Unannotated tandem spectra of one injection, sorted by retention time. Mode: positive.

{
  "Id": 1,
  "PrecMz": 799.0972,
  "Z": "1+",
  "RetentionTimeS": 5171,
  "mz": [184.0792,657.7222,658.6735,739.6071,740.5055,741.4655,755.5048,756.6370,780.7859,781.6663],
  "intensity": [513,756,237,981,491,217,609,276,246,1000]
}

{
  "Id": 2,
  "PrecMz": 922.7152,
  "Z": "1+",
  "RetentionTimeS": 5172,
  "mz": [575.6658,577.6840,601.4763,603.6135,623.6075,625.6050,649.6475,837.6725,887.7488,905.7489],
  "intensity": [212,1000,240,73,208,233,252,918,72,683]
}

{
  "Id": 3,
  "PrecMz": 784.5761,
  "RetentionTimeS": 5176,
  "mz": [184.0022,601.5712,643.7390,724.7305,725.5980,726.4875,741.2644,765.9852,766.7556,767.7869],
  "intensity": [1000,85,101,92,962,227,92,63,100,38]
}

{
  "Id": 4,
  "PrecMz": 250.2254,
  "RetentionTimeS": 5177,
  "mz": [138.0508,140.0666,153.0948,178.1293,179.0871,190.1392,193.1617,208.1971,232.1949,233.1554],
  "intensity": [1000,236,270,604,326,379,538,49,177,98]
}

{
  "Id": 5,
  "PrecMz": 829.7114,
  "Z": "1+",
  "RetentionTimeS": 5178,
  "mz": [183.9680,185.0192,573.3541,601.3899,646.5405,688.6796,770.4929,771.4337,772.4866,811.6691],
  "intensity": [1000,48,45,44,39,170,319,199,46,464]
}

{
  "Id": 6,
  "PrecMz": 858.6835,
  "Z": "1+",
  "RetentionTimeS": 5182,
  "mz": [184.0633,196.0795,602.4646,673.6656,675.4460,689.6401,717.7770,799.5800,800.5100,840.8104],
  "intensity": [1000,93,77,107,103,57,135,283,146,191]
}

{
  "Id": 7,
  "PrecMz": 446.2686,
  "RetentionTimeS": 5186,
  "mz": [327.2003,342.0660,372.1915,386.1676,387.1838,410.4032,428.2609,429.2723,430.0601,430.7839],
  "intensity": [77,72,70,69,75,98,500,422,1000,103]
}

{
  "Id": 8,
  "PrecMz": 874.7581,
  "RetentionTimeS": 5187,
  "mz": [184.0007,551.5240,575.5093,577.5195,601.4980,603.4842,815.6411,839.7533,856.8542,857.7328],
  "intensity": [290,97,763,683,1000,102,66,84,90,698]
}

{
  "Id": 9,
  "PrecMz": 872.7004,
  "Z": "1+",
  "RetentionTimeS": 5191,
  "mz": [183.9993,551.6011,573.5109,575.5182,577.5752,599.5304,687.7502,854.4929,855.7507,872.7069],
  "intensity": [1000,121,67,122,39,205,35,47,443,49]
}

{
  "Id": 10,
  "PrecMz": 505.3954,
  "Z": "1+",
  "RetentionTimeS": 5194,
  "mz": [417.2118,429.3810,431.3945,445.4272,446.6727,447.2791,469.5681,487.4746,488.3507,489.1931],
  "intensity": [178,116,180,286,163,108,110,1000,418,98]
}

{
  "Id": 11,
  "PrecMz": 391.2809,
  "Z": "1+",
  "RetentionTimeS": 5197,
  "mz": [71.0769,113.0714,149.0143,167.0000,260.8883,279.1005,331.3474,334.2260,373.3263,374.2760],
  "intensity": [110,285,1000,245,169,854,45,27,90,43]
}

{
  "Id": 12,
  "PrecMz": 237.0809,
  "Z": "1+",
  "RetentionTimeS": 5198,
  "mz": [101.0347,102.8980,116.9672,117.9706,120.9991,123.8857,134.9779,178.1214,195.0348,196.0380],
  "intensity": [28,21,639,315,25,26,35,46,449,1000]
}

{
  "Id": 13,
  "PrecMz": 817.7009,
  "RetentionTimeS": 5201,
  "mz": [183.9789,184.9778,186.0000,677.7206,757.6858,759.6489,774.5710,775.5131,799.6860,800.6473],
  "intensity": [1000,133,57,77,31,30,26,35,208,40]
}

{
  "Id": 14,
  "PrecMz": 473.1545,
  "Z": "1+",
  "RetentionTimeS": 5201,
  "mz": [103.0746,116.9673,167.1533,195.0345,209.0768,237.0815,267.1181,305.0914,361.1535,417.2173],
  "intensity": [86,510,33,1000,40,94,28,93,180,63]
}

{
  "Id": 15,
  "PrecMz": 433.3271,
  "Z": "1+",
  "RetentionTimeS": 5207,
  "mz": [85.0279,127.0141,141.1154,275.0307,289.0354,293.0789,307.1783,320.8417,322.8451,415.3789],
  "intensity": [329,577,628,983,1000,261,257,881,683,414]
}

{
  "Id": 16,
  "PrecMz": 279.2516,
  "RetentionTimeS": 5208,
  "mz": [124.1114,138.1269,139.1221,150.1267,153.1376,164.1422,207.1841,222.1951,236.2105,279.2549],
  "intensity": [854,417,336,380,240,1000,562,612,727,827]
}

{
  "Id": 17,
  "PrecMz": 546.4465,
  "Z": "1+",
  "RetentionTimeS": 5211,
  "mz": [156.0958,447.4613,471.6602,487.3603,488.3583,510.1165,511.1911,528.4081,529.3738,530.3381],
  "intensity": [123,776,103,188,254,103,213,397,1000,160]
}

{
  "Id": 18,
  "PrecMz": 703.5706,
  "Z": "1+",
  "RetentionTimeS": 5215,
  "mz": [183.9677,339.2650,340.2941,364.2575,365.2506,645.1813,667.6575,685.0677,685.6722,686.4432],
  "intensity": [1000,32,29,125,89,38,20,33,251,39]
}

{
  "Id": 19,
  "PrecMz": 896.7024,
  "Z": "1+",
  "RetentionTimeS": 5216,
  "mz": [183.9758,551.5016,575.4955,599.4956,623.5226,713.6655,811.6814,836.6198,837.6270,879.7094],
  "intensity": [417,889,272,284,331,119,191,116,614,1000]
}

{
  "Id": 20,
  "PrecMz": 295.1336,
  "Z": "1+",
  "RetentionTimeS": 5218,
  "mz": [98.0960,107.0086,139.1273,145.8764,195.0334,207.0970,208.1123,253.0961,275.7328],
  "intensity": [793,643,909,588,772,1000,517,548,584]
}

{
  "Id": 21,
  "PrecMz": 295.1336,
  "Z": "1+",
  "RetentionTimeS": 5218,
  "mz": [207.0945,223.2375,235.1525,237.0520,238.2158,249.1308,252.1863,253.0798,277.1672,278.1064],
  "intensity": [116,208,282,957,162,138,96,92,1000,220]
}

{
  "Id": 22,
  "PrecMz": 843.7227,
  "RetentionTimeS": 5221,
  "mz": [183.9796,524.5026,719.6837,758.6237,783.7360,784.6946,785.7112,807.7142,825.7373,826.7500],
  "intensity": [1000,17,26,47,31,37,21,16,333,27]
}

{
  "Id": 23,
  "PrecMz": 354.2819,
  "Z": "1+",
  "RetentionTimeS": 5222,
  "mz": [103.0562,119.0507,175.0570,267.0548,336.2765,337.2130],
  "intensity": [1000,12,650,10,67,311]
}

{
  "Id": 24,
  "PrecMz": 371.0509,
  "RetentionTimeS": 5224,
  "mz": [128.9204,195.0517,241.0813,259.1473,295.0574,310.9896,328.9407,353.1562,354.1288,355.0466],
  "intensity": [146,326,119,359,113,188,1000,560,118,912]
}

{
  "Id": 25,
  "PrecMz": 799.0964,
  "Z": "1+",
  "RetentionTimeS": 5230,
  "mz": [184.0336,657.5951,658.7180,738.9698,739.6747,740.5178,755.5712,756.4939,780.7522,781.7371],
  "intensity": [679,835,371,208,1000,605,815,420,428,937]
}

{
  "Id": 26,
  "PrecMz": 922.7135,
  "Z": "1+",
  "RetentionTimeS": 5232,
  "mz": [575.4821,577.4800,601.6167,623.4844,625.5198,649.5776,837.6748,863.7086,904.6627,905.8125],
  "intensity": [185,1000,208,241,135,224,828,80,82,815]
}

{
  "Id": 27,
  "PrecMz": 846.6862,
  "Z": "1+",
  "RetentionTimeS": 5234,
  "mz": [184.0471,185.1116,547.5790,549.5122,573.5472,575.5029,601.5819,787.7905,828.7085,829.8495],
  "intensity": [1000,64,106,173,205,117,156,89,133,214]
}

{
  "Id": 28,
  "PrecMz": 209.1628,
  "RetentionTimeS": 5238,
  "mz": [111.1216,121.1091,149.0441,151.1634,152.0868,163.0797,167.0357,181.1692,191.1739,192.1677],
  "intensity": [47,43,186,156,856,99,69,48,1000,367]
}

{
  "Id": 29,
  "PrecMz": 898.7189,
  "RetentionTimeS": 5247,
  "mz": [183.9930,551.5944,575.5764,577.5314,599.6340,601.5138,625.5627,863.7491,881.0341,881.7887],
  "intensity": [153,188,86,375,285,331,369,59,104,1000]
}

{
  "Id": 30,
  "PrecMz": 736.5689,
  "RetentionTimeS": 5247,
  "mz": [124.9991,184.0720,185.0755,186.0763],
  "intensity": [15,1000,248,110]
}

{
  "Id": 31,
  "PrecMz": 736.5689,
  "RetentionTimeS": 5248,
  "mz": [183.9817,185.0510,186.0249,439.2884,547.4480,663.4707,678.5226,706.4165,718.5959,719.5498],
  "intensity": [1000,303,139,51,44,117,48,41,71,148]
}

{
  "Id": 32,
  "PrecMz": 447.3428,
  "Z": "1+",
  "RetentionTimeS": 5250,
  "mz": [85.1057,99.0893,141.0620,141.8393,148.9732,166.9369,289.0839,307.1611,429.3610,431.1698],
  "intensity": [154,150,680,10,55,13,1000,319,37,18]
}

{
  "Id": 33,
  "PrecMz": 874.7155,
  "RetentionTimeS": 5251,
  "mz": [184.0220,185.1142,551.5536,575.5914,576.5771,577.5245,601.6215,603.5192,839.9841,857.7380],
  "intensity": [413,65,121,881,79,697,966,105,135,1000]
}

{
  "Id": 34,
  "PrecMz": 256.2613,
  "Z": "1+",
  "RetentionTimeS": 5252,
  "mz": [128.1323,140.9217,143.1661,156.1679,196.0947,198.1048,199.1985,212.1292,238.1387,239.1349],
  "intensity": [358,144,135,230,1000,177,247,144,826,563]
}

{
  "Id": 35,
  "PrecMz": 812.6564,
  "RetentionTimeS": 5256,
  "mz": [183.9924,184.9703,618.0062,627.6273,671.6041,728.6427,753.6399,754.5587,769.3961,794.4703],
  "intensity": [1000,117,92,136,123,212,460,122,122,186]
}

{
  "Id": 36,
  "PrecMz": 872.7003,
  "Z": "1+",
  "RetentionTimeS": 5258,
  "mz": [183.9826,551.4751,573.5526,575.4839,577.6000,599.4783,608.5909,687.7245,854.8224,855.7435],
  "intensity": [1000,103,41,184,34,165,41,34,51,354]
}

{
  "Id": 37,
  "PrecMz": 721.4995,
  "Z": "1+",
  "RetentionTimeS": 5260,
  "mz": [184.0630,185.0697,455.3327,483.4149,537.6648,580.6550,597.5083,661.5795,663.8169,703.5870],
  "intensity": [1000,123,122,120,231,119,753,367,222,569]
}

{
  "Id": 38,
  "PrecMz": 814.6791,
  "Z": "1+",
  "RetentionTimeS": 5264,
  "mz": [183.9850,184.9617,629.5550,673.5830,674.5256,729.5614,755.5787,756.6033,771.4852,796.7026],
  "intensity": [1000,132,41,101,30,68,39,67,76,227]
}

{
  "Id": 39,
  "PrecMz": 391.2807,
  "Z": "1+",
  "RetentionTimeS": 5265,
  "mz": [113.0860,148.9299,166.9401,233.0934,261.0456,279.0782,331.1577,333.2169,373.2685,374.2749],
  "intensity": [301,1000,225,22,225,901,21,21,120,41]
}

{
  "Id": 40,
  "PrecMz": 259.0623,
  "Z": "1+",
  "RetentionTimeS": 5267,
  "mz": [154.0369,172.1988,175.1360,199.1094,202.2149,214.1274,216.2143,217.0846,241.2109,242.2113],
  "intensity": [103,131,193,183,180,127,138,434,1000,216]
}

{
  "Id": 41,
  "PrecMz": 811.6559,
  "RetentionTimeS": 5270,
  "mz": [183.9987,538.5948,618.0270,628.5249,726.5194,751.6151,752.5844,753.5403,793.6035,794.6599],
  "intensity": [1000,43,50,59,59,64,537,153,203,34]
}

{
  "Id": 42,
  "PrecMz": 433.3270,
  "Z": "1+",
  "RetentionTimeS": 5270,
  "mz": [98.9836,100.1111,149.0222,165.9633,208.9515,210.9482,212.9451,238.9985,364.7858,416.4134],
  "intensity": [1000,14,195,10,112,123,18,14,11,12]
}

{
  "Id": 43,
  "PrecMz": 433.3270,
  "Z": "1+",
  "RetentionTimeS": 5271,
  "mz": [85.0885,127.0846,141.0487,275.0637,289.0536,293.0957,307.0725,320.8575,322.8888,415.2444],
  "intensity": [327,597,737,959,978,335,287,1000,644,358]
}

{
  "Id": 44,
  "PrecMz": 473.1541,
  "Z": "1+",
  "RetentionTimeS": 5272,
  "mz": [103.0747,116.9671,181.0825,195.0344,209.0765,237.0811,255.1166,267.1184,361.1530,417.2164],
  "intensity": [102,146,35,1000,39,326,36,39,152,250]
}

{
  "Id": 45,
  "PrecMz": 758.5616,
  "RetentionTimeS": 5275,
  "mz": [184.0457,281.0248,415.1869,429.1084,503.0691,504.2037,617.6429,698.5359,699.6194,740.7311],
  "intensity": [1000,104,29,54,105,30,35,39,195,81]
}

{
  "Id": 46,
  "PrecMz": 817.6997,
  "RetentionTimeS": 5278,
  "mz": [183.9951,185.0389,185.9459,676.5367,677.6398,757.5685,758.7285,759.6364,774.5645,799.7676],
  "intensity": [1000,153,54,67,27,33,43,44,56,268]
}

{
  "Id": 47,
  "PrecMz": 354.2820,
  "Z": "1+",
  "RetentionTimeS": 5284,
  "mz": [103.0769,175.0216,336.2831,337.2132],
  "intensity": [1000,688,67,310]
}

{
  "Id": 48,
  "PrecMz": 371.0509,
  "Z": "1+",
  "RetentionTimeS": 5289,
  "mz": [128.9381,146.9896,194.9212,241.1436,259.0690,294.9865,311.1427,328.9149,352.9826,355.0464],
  "intensity": [135,112,225,132,435,163,124,1000,500,970]
}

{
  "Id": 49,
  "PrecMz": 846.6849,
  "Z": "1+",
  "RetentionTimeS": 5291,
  "mz": [184.0204,185.0606,547.5853,549.4849,573.5809,575.6661,601.7579,828.6691,829.7771,846.6735],
  "intensity": [1000,107,65,101,177,89,75,98,161,106]
}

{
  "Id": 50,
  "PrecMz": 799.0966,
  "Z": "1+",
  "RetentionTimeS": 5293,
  "mz": [184.0539,605.1348,657.6306,738.6200,739.5531,740.7491,755.5709,756.6670,780.6652,781.6909],
  "intensity": [387,149,363,158,1000,391,444,205,295,643]
}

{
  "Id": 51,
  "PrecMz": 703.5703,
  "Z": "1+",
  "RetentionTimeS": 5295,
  "mz": [183.9729,339.3548,340.3238,364.2881,365.2239,605.4855,643.4673,667.7501,685.5357,686.5789],
  "intensity": [1000,26,42,120,95,29,33,23,230,48]
}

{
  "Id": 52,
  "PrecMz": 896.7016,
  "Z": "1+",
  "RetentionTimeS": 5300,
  "mz": [183.9886,551.5320,575.5715,599.6533,623.4769,713.6373,811.6957,837.6732,838.7629,879.7612],
  "intensity": [298,811,279,267,250,109,195,727,123,1000]
}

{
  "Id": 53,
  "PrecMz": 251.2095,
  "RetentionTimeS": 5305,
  "mz": [139.1329,153.1196,154.0862,179.0735,191.1125,193.1089,194.0926,208.2028,233.1348,234.0932],
  "intensity": [176,204,1000,243,314,175,323,186,409,241]
}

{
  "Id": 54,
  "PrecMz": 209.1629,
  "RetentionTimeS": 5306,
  "mz": [112.0456,135.0854,149.0811,151.0984,152.0508,163.1573,167.0691,181.0798,191.1010,192.1033],
  "intensity": [82,73,279,113,737,63,84,120,1000,344]
}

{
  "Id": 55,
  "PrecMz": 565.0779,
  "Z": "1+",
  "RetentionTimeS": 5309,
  "mz": [370.9923,477.3891,491.3912,504.4828,505.5442,507.3534,529.3013,546.4365,547.3929,548.3416],
  "intensity": [1000,39,46,44,106,85,66,144,407,106]
}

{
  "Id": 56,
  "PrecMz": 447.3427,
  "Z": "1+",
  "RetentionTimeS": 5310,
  "mz": [83.1174,85.1108,99.0985,141.0673,149.0182,287.0064,289.0750,307.1521,429.3807,430.8999],
  "intensity": [19,177,185,763,69,15,1000,345,43,28]
}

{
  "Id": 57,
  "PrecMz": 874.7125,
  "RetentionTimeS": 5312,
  "mz": [184.0609,185.0312,551.5054,575.5355,576.5256,577.5505,601.5146,839.7014,856.7615,857.8448],
  "intensity": [395,99,86,825,100,881,1000,114,110,676]
}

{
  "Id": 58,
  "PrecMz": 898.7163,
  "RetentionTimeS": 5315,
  "mz": [184.0125,551.5995,577.5739,599.5482,601.5628,603.7037,625.5024,839.7722,880.8978,881.7996],
  "intensity": [180,168,253,264,330,72,260,77,76,1000]
}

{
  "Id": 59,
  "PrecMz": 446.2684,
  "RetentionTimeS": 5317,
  "mz": [307.6765,361.2359,372.1710,386.3015,387.2562,388.3567,411.4083,428.2786,429.2242,430.0908],
  "intensity": [55,110,58,150,79,126,66,533,584,1000]
}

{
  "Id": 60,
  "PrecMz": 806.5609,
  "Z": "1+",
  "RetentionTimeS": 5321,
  "mz": [183.9615,392.3619,623.6160,665.6005,682.7419,683.6702,747.4529,748.5101,788.2905,789.1007],
  "intensity": [1000,103,229,113,640,156,996,538,134,95]
}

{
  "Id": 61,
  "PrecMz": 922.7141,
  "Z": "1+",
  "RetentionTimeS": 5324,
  "mz": [575.5627,577.4962,601.5051,623.5817,625.6129,649.5087,686.4498,837.7294,863.7289,905.7588],
  "intensity": [194,885,225,207,201,266,98,1000,158,854]
}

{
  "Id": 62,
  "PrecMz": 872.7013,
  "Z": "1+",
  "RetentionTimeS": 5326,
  "mz": [183.9728,184.8374,504.4057,551.6459,573.6040,575.5037,599.4979,601.6129,608.4623,855.8303],
  "intensity": [1000,31,33,86,34,146,154,33,32,337]
}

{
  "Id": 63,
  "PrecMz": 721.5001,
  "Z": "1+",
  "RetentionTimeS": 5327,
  "mz": [184.0173,184.9815,533.5414,551.4255,597.5084,623.5721,661.5059,664.5056,702.8971,703.6058],
  "intensity": [1000,352,188,237,388,329,466,170,224,690]
}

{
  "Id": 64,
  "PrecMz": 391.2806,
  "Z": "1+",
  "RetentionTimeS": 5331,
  "mz": [71.0594,113.0682,148.9683,167.0058,261.0058,279.1107,289.3023,331.2612,373.2380,374.3409],
  "intensity": [136,331,899,211,189,1000,30,35,130,32]
}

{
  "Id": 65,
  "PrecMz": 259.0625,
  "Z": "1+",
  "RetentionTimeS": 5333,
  "mz": [156.9417,177.1280,197.9850,199.1578,203.1187,213.0941,217.1891,231.1141,241.0731,242.1920],
  "intensity": [127,133,113,140,172,145,193,191,1000,303]
}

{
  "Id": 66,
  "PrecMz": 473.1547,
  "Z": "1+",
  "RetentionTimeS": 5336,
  "mz": [103.0748,116.9672,195.0346,209.0766,237.0811,267.1204,305.0898,361.1532,399.1925,417.2164],
  "intensity": [129,191,1000,39,356,31,33,173,37,249]
}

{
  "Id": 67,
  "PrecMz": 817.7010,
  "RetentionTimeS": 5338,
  "mz": [184.0298,184.9873,186.0059,677.6479,757.5720,759.5988,774.5751,775.6141,799.6650,800.5505],
  "intensity": [1000,159,58,47,59,47,47,48,276,59]
}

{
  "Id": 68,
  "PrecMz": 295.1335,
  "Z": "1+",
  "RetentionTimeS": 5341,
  "mz": [98.0956,98.1031,138.1253,145.8554,174.9409,206.2382,207.0971,219.1815,235.1770],
  "intensity": [980,658,704,611,671,738,1000,776,782]
}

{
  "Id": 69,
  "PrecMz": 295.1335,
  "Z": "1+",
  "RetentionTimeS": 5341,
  "mz": [139.1147,207.0908,222.2138,223.2185,235.1454,237.0795,238.1314,253.1803,277.1754,278.2251],
  "intensity": [120,137,112,166,204,1000,210,158,830,208]
}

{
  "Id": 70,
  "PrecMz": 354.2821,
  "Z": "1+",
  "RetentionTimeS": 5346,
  "mz": [103.0531,175.0399,175.7828,336.3553,337.2315],
  "intensity": [1000,668,12,68,288]
}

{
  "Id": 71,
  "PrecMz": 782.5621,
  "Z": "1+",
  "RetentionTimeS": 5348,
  "mz": [183.9678,509.4779,523.4626,537.5083,599.4366,641.6450,658.5629,723.4651,724.5634,764.6344],
  "intensity": [380,29,20,20,157,60,19,1000,130,48]
}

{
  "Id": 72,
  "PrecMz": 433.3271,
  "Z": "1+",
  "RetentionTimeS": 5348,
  "mz": [98.9836,149.0222,166.0618,208.9521,210.9487,238.9995],
  "intensity": [1000,181,22,37,55,13]
}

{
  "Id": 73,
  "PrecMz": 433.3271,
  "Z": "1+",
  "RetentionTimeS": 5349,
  "mz": [85.0878,141.0800,275.0613,289.0959,293.1053,307.0560,320.8477,322.8919,415.2479,416.2661],
  "intensity": [367,540,1000,908,322,302,938,668,325,195]
}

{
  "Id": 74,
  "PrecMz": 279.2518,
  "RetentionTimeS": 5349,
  "mz": [124.1113,138.1268,139.1219,150.1266,153.1374,164.1421,207.1839,222.1949,236.2102,279.2544],
  "intensity": [831,354,308,387,235,1000,526,565,797,856]
}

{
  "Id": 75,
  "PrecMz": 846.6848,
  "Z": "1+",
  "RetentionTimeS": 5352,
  "mz": [184.0020,185.0008,547.5363,549.5942,573.4022,575.5630,601.5763,787.6140,828.7145,829.7263],
  "intensity": [1000,47,50,125,100,51,87,55,91,191]
}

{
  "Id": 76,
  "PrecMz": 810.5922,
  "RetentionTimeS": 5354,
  "mz": [183.9458,537.4044,551.5137,627.5449,725.6387,750.5057,751.5293,752.5564,792.6078,793.5210],
  "intensity": [444,82,33,121,58,93,1000,186,46,30]
}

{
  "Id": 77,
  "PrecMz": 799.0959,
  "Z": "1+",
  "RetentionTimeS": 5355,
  "mz": [184.0645,604.8738,657.5441,658.6031,675.5372,739.5626,740.6971,755.5303,780.7087,781.6749],
  "intensity": [566,213,573,229,181,1000,328,588,342,684]
}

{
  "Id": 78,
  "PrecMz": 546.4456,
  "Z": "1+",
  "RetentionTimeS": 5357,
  "mz": [352.2843,447.2997,486.4247,487.5453,502.3986,511.2891,528.3164,529.2958,530.1508,546.4479],
  "intensity": [72,477,75,84,88,120,533,1000,98,292]
}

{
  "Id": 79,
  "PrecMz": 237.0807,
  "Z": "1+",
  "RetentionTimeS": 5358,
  "mz": [116.9672,117.9703,134.9772,135.9809,178.1211,183.7974,195.0343,196.0378,202.8365],
  "intensity": [606,269,56,26,52,27,523,1000,24]
}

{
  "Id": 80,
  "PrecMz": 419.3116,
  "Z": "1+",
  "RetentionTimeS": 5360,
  "mz": [127.0696,148.9555,275.0994,289.2071,293.2052,359.2162,363.2625,377.0144,401.2989,402.2896],
  "intensity": [484,96,1000,54,224,90,70,80,190,113]
}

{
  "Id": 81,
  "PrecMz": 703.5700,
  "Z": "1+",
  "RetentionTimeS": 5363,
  "mz": [183.9732,339.3693,340.3466,364.3034,365.2625,605.5556,643.3497,645.4899,685.5739,686.5495],
  "intensity": [1000,23,30,116,83,22,46,29,324,37]
}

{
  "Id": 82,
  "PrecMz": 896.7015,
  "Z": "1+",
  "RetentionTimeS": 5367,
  "mz": [184.0307,551.5089,575.5884,599.5250,623.5330,811.6154,836.6238,837.7052,838.8279,879.7928],
  "intensity": [334,791,241,294,324,237,147,858,165,1000]
}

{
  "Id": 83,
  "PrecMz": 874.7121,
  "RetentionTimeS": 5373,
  "mz": [183.9859,185.0536,551.5704,575.5005,577.5777,601.4992,603.5638,839.7781,856.7351,857.7511],
  "intensity": [443,79,120,839,899,1000,70,191,112,685]
}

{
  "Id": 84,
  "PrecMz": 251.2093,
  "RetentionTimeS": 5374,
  "mz": [124.0231,138.1241,139.1654,154.0701,179.1528,191.1264,193.1549,194.1150,233.1569,234.1760],
  "intensity": [127,135,210,1000,212,368,273,489,543,347]
}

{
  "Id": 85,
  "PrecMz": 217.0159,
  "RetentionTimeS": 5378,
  "mz": [147.1884,155.1147,157.9796,158.9290,173.0925,175.0800,188.0750,189.0686,199.1709,200.1776],
  "intensity": [71,167,1000,85,86,156,130,166,427,78]
}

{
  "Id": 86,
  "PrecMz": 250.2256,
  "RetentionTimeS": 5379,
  "mz": [138.0824,153.1010,178.1517,179.1031,190.1166,191.1180,192.1876,193.1017,232.0882,233.1895],
  "intensity": [1000,334,642,320,396,57,65,580,196,197]
}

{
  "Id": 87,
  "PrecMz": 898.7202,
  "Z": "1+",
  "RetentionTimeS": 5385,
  "mz": [183.9598,551.5443,552.4813,577.4949,599.5583,601.5455,625.4899,813.5248,863.6145,881.7316],
  "intensity": [255,166,69,248,249,298,284,61,83,1000]
}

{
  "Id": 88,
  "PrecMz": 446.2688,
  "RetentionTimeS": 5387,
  "mz": [329.1575,341.2238,386.3931,388.3536,404.3568,411.3217,428.2559,429.2570,430.1068,431.1104],
  "intensity": [44,80,87,74,70,97,371,450,1000,42]
}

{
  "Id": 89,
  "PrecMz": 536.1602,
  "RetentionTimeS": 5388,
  "mz": [149.0438,167.0542,221.0826,281.0491,299.0595,344.9740,359.0257,415.0338,417.8538,476.8660],
  "intensity": [449,163,96,487,1000,279,147,319,275,157]
}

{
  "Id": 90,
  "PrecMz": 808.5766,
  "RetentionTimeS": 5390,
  "mz": [183.9701,537.5061,625.5211,684.6268,685.6676,748.4998,749.5428,750.5408,790.5389,791.5095],
  "intensity": [452,51,249,76,54,57,1000,473,83,54]
}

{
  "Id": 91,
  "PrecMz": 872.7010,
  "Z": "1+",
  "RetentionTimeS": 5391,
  "mz": [183.9492,184.7930,551.4575,573.5786,575.5842,599.5807,608.4819,687.6705,854.8252,855.7090],
  "intensity": [1000,30,77,48,83,137,29,31,44,238]
}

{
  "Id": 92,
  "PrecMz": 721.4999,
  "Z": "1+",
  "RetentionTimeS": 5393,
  "mz": [183.9958,185.0647,331.1697,537.5233,551.6268,580.7944,597.5712,623.6774,661.4882,703.5063],
  "intensity": [1000,237,98,142,121,111,334,138,232,788]
}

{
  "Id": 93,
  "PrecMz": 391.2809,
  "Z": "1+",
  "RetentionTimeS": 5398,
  "mz": [113.0812,148.9740,166.9509,261.0732,279.0950,331.0808,333.2570,334.2443,373.2325,374.2647],
  "intensity": [389,890,188,214,1000,58,25,22,125,82]
}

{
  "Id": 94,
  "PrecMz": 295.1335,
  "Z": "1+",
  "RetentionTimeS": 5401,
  "mz": [123.0791,139.1275,156.8548,193.1683,204.9896,207.0989,225.0405,253.0977,269.7284,277.1944],
  "intensity": [764,844,541,479,440,658,808,1000,635,681]
}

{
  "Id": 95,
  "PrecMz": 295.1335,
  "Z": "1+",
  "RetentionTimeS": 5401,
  "mz": [207.0570,223.2514,235.1714,237.0833,238.1929,251.9135,252.9943,259.2229,277.2057,278.1861],
  "intensity": [119,101,175,830,205,107,145,133,1000,241]
}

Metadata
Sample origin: Mus musculus
Method: LC-MS/MS lipidomics, HSS T3 column, Velos Orbitrap, positive mode
Material: lung
Strain: C57BL/6J
Dataset: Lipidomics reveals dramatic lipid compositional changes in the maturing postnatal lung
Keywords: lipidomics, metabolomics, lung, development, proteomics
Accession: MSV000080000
